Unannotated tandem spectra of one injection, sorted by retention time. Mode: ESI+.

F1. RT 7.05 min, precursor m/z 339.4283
strong (>30%): 134.995 155.987 183.137 206.085 276.126 293.212 297.171 337.111 337.199 337.228

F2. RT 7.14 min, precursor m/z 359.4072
strong (>30%): 162.992 175.944 212.101 232.944 246.223 266.023 268.290 317.207 346.347 355.798

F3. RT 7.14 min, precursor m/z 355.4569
strong (>30%): 137.098 243.133 285.176 297.144 309.798 313.287 331.302 353.019
medium (5-30%): 235.954 337.192

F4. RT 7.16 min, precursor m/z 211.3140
strong (>30%): 109.099 111.115 169.081

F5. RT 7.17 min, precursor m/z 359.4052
strong (>30%): 99.958 209.044 267.161 308.242 312.283 317.200 320.184 321.232 341.304 343.259

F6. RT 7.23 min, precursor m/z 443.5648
strong (>30%): 80.938 142.880 206.163 266.248 271.153 311.296 367.243 380.415 415.208 441.261

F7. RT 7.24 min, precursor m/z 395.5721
strong (>30%): 108.088 125.985 251.049 270.993 308.190 315.965 377.305 377.336 392.415 393.208

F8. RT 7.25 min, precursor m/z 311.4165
strong (>30%): 96.089 135.000 135.042 135.118 143.156 172.969 223.090 240.231 271.196
medium (5-30%): 191.880

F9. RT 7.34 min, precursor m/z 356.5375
strong (>30%): 338.338 339.348
medium (5-30%): 109.100 218.189 221.226 247.242 296.191 313.293 313.356 321.308

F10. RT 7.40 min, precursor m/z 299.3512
strong (>30%): 113.097 127.897 156.136 157.012 207.207 210.999 238.136 247.239 258.253 297.240

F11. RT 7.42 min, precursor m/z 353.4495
strong (>30%): 99.061 287.190 295.305 299.192 313.176 313.292 331.325 338.341 341.194 351.257

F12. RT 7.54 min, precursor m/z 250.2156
strong (>30%): 139.042 176.065 231.208 232.073
medium (5-30%): 105.032 121.021 140.045 174.036 203.071 204.074

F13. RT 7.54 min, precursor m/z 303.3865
strong (>30%): 107.966 118.047 135.003 138.090 149.133 282.174 301.053 301.081 301.124 301.219

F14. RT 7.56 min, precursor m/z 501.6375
strong (>30%): 159.114 161.058 227.132 246.136 284.270 294.933 312.076 414.912 490.281 499.355

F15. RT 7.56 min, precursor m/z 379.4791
strong (>30%): 216.202 246.036 264.142 281.202 284.099 317.896 319.157 339.311 362.890 369.756

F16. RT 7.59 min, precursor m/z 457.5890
strong (>30%): 116.988 122.107 237.121 320.865 371.250 431.039 434.093 439.045 452.243 455.319

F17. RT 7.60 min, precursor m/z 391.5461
strong (>30%): 166.027 195.122 264.177 301.140 326.273 371.296 389.217 389.400
medium (5-30%): 175.915 388.189

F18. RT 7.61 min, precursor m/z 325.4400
strong (>30%): 137.154 219.214 221.959 257.117 281.275 284.804 285.141 285.276 307.188 322.174

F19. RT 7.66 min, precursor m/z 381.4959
strong (>30%): 135.005 147.111 226.943 297.196 311.163 323.233 339.161 358.201 379.279 379.336

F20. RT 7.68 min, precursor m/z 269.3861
strong (>30%): 157.127 233.221 267.112 267.156
medium (5-30%): 117.055 125.095 137.128 203.131 234.249 267.187

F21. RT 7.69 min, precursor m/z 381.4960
strong (>30%): 221.784 269.860 270.322 283.861 291.260 331.158 338.373 342.157 379.151 379.341

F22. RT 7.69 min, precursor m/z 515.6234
strong (>30%): 333.178 360.853 372.263 380.314 391.308 417.030 475.350 481.295 513.357 513.612

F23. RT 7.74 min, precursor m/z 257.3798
strong (>30%): 130.996 150.966 159.139 211.117 231.740 255.183
medium (5-30%): 182.881

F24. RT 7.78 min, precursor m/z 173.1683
strong (>30%): 121.086 123.858 156.990 157.077 171.129

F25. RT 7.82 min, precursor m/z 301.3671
strong (>30%): 258.246
medium (5-30%): 128.151 194.047 200.925 240.242 257.241 259.248 260.243 262.195 276.261

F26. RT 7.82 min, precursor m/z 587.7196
strong (>30%): 117.089 162.987 265.161 311.127 549.336 561.138 570.542 578.344 585.370 586.015

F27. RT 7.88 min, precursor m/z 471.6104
strong (>30%): 119.096 121.099 270.986 303.315 375.047 375.217 386.258 407.315 424.200 460.437

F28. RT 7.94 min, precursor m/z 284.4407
strong (>30%): 123.135 135.116 139.111 148.017 149.126 178.168 191.177 224.787 247.240 265.252

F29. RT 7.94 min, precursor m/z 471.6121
strong (>30%): 146.072 200.950 217.951 315.919 339.175 401.297 403.193 436.197 436.280 469.403

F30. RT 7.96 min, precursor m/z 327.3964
strong (>30%): 91.053 139.147 187.054 203.213 208.052 243.915 248.257 249.242 285.278 319.743

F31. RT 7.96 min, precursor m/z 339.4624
strong (>30%): 223.119 271.894 275.162 281.105 294.761 297.171 298.985 310.082 321.203 337.093

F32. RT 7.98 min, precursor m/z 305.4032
strong (>30%): 199.998 213.178 284.162 287.108 303.104 303.128

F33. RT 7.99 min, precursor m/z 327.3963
strong (>30%): 134.995 151.110 210.921 267.268 285.270 297.171 317.154 325.271

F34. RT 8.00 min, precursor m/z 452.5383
strong (>30%): 117.087 144.064 187.149 329.349 337.853 357.030 381.296 384.216 449.267 449.824

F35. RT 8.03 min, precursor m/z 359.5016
strong (>30%): 267.266 341.302
medium (5-30%): 116.056 124.124 139.149 222.986 249.252 268.267 285.277 342.312

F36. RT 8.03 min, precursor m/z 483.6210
strong (>30%): 171.103 189.103 215.044 325.838 350.992 440.125 461.466 467.375 481.255 481.361

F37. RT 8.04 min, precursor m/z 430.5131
strong (>30%): 167.033 215.219 226.953 288.195 294.942 318.190 362.950 427.338 428.259 428.304

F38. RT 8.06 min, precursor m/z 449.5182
strong (>30%): 381.293 382.297 447.301
medium (5-30%): 243.940 295.124 323.815 335.327 388.675 393.728 409.233

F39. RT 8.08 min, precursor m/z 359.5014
strong (>30%): 111.113 257.189 267.264 329.288 341.301
medium (5-30%): 123.113 125.128 141.163 268.272 343.302

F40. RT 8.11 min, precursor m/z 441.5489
strong (>30%): 173.073 273.063 317.101 359.044 381.296 382.303 405.201 425.372 439.290 439.328

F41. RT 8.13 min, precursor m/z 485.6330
strong (>30%): 102.968 115.983 183.094 352.903 398.917 423.311 440.755 480.574 482.793 483.364

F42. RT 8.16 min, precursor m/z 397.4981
strong (>30%): 122.096 133.100 215.050 228.183 255.002 270.318 309.207 329.249 343.403 395.361

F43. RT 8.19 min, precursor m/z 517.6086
strong (>30%): 135.000 227.126 309.200 312.305 349.194 438.336 488.313 506.382 509.777 515.360

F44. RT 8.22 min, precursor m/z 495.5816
strong (>30%): 109.102 149.021 182.895 192.998 226.949 273.100 451.295 453.324 455.332 493.366

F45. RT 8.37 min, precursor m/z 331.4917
strong (>30%): 141.166 238.947 289.152 299.337 329.202 329.245

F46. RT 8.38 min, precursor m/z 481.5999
strong (>30%): 122.142 175.132 226.958 257.193 262.921 305.718 332.339 362.106 424.315 479.968

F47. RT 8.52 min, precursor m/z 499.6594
strong (>30%): 85.064 226.947 241.142 250.174 267.262 359.181 402.467 417.157 451.164 463.770

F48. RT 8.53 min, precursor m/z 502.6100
strong (>30%): 175.148 235.173 347.174 350.266 382.366 456.900 499.396 499.857 500.292 500.393

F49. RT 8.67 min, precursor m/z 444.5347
strong (>30%): 148.017 226.859 226.959 276.011 355.303 401.329 437.349 439.666 442.294 442.330

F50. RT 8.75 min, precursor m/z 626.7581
strong (>30%): 216.924 226.951 272.909 296.890 352.839 479.371 485.148 495.405 557.979 623.392

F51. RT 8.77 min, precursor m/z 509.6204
strong (>30%): 133.102 315.001 374.901 442.865 498.359 499.359 507.261 507.326 507.803 507.852

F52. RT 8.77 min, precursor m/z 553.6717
strong (>30%): 128.961 312.994 406.766 483.270 492.085 523.609 550.626 551.354 551.621 551.859

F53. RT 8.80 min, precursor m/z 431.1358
strong (>30%): 118.972 226.952 294.938 311.286 319.157 326.985 362.923 394.365 429.207 429.319

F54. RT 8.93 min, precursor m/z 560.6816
strong (>30%): 557.437 557.920 558.060 558.447
medium (5-30%): 244.983 257.254 272.876 355.720 362.917 372.862

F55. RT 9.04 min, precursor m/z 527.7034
strong (>30%): 156.005 226.953 258.942 305.159 323.011 452.184 460.916 480.724 524.342 525.286

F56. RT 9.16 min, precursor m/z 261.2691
strong (>30%): 94.128 135.000 144.083 203.983 227.006 243.083 259.111
medium (5-30%): 190.782 192.992 259.075

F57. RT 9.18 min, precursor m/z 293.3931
strong (>30%): 142.124 158.961 160.131 226.948
medium (5-30%): 98.095 140.101 161.142 231.068 246.020 291.143

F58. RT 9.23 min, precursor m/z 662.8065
strong (>30%): 227.029 233.172 237.011 439.364 483.413 573.213 627.063 628.309 643.611 660.831

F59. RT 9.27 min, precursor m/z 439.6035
strong (>30%): 184.956 239.031 245.945 256.017 258.255 328.022 355.151 437.386
medium (5-30%): 372.163

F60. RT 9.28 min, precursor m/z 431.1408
strong (>30%): 227.031
medium (5-30%): 159.017 227.074 228.041 295.039 343.291 361.241 428.875 429.329 429.522

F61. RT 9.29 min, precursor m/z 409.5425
strong (>30%): 135.030 136.029 184.924 207.989 257.229 267.133 272.987 320.925 356.229 407.276

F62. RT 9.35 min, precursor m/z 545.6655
strong (>30%): 135.004 243.968 261.145 270.974 368.868 406.966 474.938 481.262 543.393 543.916

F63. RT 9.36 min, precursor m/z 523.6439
strong (>30%): 184.896 226.948 314.996 320.857 329.247 419.226 430.901 521.264 521.305 522.119

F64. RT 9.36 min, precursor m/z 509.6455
strong (>30%): 186.849 188.113 201.040 214.120 215.052 222.795 231.867 271.713 330.936 507.324

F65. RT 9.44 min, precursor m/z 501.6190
strong (>30%): 158.964 226.949 362.929 430.920 437.240 499.358
medium (5-30%): 272.163 432.920 436.908 499.198

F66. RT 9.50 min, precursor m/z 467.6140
strong (>30%): 158.965 226.952 247.014 250.882 258.308 265.960 397.175 430.924 465.247 465.443

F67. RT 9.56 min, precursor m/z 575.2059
strong (>30%): 132.898 135.012 226.951 243.937 294.946 481.840 541.331 573.255 573.318 573.389

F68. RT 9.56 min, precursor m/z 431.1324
strong (>30%): 226.950
medium (5-30%): 158.963 158.980 291.902 294.942 362.921 417.998 427.218 428.298 429.276

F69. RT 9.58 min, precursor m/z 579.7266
strong (>30%): 135.005 161.141 223.105 234.889 242.922 271.907 331.027 422.121 442.859 577.389

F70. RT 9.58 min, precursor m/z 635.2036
strong (>30%): 158.960 226.949 430.916 498.899
medium (5-30%): 362.926 499.891 500.899 566.887 569.313 633.448

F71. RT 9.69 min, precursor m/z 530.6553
strong (>30%): 202.984 226.950 262.850 278.709 338.883 362.928 365.423 487.919 496.305 527.420

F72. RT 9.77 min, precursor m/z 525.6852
strong (>30%): 182.894 184.886 252.882 255.005 302.719 307.990 331.842 443.240 451.376 523.602

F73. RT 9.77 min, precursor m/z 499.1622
strong (>30%): 158.964 226.948 362.925 430.913
medium (5-30%): 139.135 183.956 221.064 228.962 294.944 496.814

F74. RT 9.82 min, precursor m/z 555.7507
strong (>30%): 216.923 226.948 264.941 270.975 309.984 378.895 447.903 472.768 553.422 553.912

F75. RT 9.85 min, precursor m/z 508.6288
strong (>30%): 226.940 238.172 314.997 365.145 374.916 380.170 381.872 438.232 439.144 469.343

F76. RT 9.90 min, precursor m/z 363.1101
strong (>30%): 226.951
medium (5-30%): 123.910 138.971 158.960 160.031 217.156 227.951 303.971 305.138 361.103

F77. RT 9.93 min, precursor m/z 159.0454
strong (>30%): 107.059 121.088 131.055 132.091 145.091 146.082

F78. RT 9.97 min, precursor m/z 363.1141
strong (>30%): 226.950
medium (5-30%): 127.014 158.963 226.809 295.151 295.966 345.808 361.046 361.146 361.230

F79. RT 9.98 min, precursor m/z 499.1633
strong (>30%): 226.949
medium (5-30%): 121.014 173.063 228.956 252.872 294.934 362.925 367.075 432.971 441.839

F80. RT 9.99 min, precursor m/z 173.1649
strong (>30%): 96.074 146.104 147.085 148.985 158.094 160.114 161.113
medium (5-30%): 159.096

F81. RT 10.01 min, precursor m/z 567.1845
strong (>30%): 90.975 226.954 226.982 294.946 362.917 363.914 430.912 530.314 565.403
medium (5-30%): 377.197

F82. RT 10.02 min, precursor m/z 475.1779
strong (>30%): 135.001 257.956 270.976 271.973 372.167 458.390
medium (5-30%): 400.920

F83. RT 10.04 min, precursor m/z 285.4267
strong (>30%): 135.929 205.195 213.077 238.907 241.241 242.848 243.880 259.900 265.258 283.114

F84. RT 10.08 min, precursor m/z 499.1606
strong (>30%): 226.948
medium (5-30%): 135.049 158.967 182.846 227.954 265.959 294.027 294.937 362.927 430.909

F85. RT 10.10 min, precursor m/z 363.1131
strong (>30%): 133.072 158.962 162.990 188.155 226.949 305.155
medium (5-30%): 88.883 307.199 361.099 361.131

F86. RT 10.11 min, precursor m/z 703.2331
strong (>30%): 226.952 362.924 430.912 498.897 701.552
medium (5-30%): 129.992 158.965 430.972 566.894 676.398

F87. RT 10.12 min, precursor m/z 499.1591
strong (>30%): 226.950
medium (5-30%): 135.114 158.966 182.903 227.976 294.942 362.927 366.984 367.285 430.944

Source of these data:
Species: Homo sapiens
Instrument: maXis
Preparation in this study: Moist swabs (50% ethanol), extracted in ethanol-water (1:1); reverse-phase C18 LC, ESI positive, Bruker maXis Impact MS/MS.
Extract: ethanol-water (1:1)
Material: skin swab
Clinical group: healthy
Method: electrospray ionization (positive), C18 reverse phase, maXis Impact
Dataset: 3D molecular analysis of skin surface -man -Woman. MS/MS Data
